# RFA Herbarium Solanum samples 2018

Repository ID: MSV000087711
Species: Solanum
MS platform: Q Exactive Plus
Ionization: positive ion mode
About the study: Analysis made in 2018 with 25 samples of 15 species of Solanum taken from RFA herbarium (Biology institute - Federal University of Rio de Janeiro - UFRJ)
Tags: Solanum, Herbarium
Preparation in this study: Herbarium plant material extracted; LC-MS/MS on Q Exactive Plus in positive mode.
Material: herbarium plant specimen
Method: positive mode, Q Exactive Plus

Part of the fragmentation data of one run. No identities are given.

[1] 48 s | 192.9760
107.960 : 100.0
129.020 : 85.2
169.960 : 50.1
151.949 : 49.6
128.019 : 37.5
147.031 : 21.8
146.030 : 9.5
111.010 : 7.3
152.036 : 6.7

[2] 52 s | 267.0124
100.112 : 100.0
104.107 : 87.5
87.044 : 19.7
220.983 : 14.0

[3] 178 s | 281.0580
240.031 : 100.0
258.042 : 39.7
235.026 : 24.1
57.071 : 15.8
217.015 : 11.6
281.058 : 4.5

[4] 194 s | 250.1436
191.070 : 100.0
250.143 : 23.1

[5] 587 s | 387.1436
137.059 : 100.0
191.070 : 84.6
181.049 : 61.0
151.039 : 39.0
357.132 : 24.1
167.070 : 21.8
349.199 : 21.2
263.091 : 8.3
235.096 : 7.7
205.085 : 5.8
193.086 : 5.2
233.081 : 5.1
93.957 : 4.5
173.059 : 4.3
369.130 : 4.2
355.112 : 4.0

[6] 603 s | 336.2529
336.253 : 100.0
277.179 : 47.6
259.168 : 13.8

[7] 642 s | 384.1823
343.156 : 100.0
325.145 : 79.5
307.135 : 16.5
336.139 : 7.5

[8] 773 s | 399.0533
358.027 : 100.0
323.010 : 38.1
399.048 : 15.1
376.037 : 14.9
57.071 : 11.5
339.007 : 10.3
249.065 : 9.5
313.026 : 9.2
308.994 : 5.1
348.988 : 4.5

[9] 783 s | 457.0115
457.011 : 100.0
421.034 : 22.4
385.058 : 14.3
383.060 : 6.6
349.080 : 6.3
67.909 : 5.9
347.083 : 5.0
419.035 : 4.8
311.107 : 3.5
439.201 : 3.1
275.130 : 2.6
83.061 : 2.4
312.160 : 2.0
235.124 : 1.8
97.002 : 1.6
193.078 : 1.5
334.141 : 1.4
229.751 : 1.3

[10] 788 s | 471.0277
471.026 : 100.0
435.049 : 21.8
399.073 : 11.5
361.099 : 6.3
397.075 : 4.9
363.097 : 4.0
83.061 : 3.8
433.053 : 3.0
325.122 : 2.7
289.145 : 2.4
327.119 : 1.5
354.185 : 1.4
332.235 : 1.2
58.073 : 1.2
125.961 : 1.1
69.012 : 1.0
236.841 : 1.0
61.903 : 1.0

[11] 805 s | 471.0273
471.026 : 100.0
435.049 : 22.7
399.074 : 13.1
397.076 : 6.6
363.097 : 6.2
361.102 : 5.1
325.123 : 4.4
289.146 : 4.1
433.052 : 3.7
327.121 : 3.1
83.061 : 2.2
331.185 : 1.3
171.117 : 1.3
382.738 : 1.2
291.146 : 1.2
258.889 : 1.1
234.296 : 1.1
337.830 : 1.1
122.083 : 1.1

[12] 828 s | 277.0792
254.063 : 100.0
277.079 : 37.8
236.052 : 9.3
212.016 : 6.6
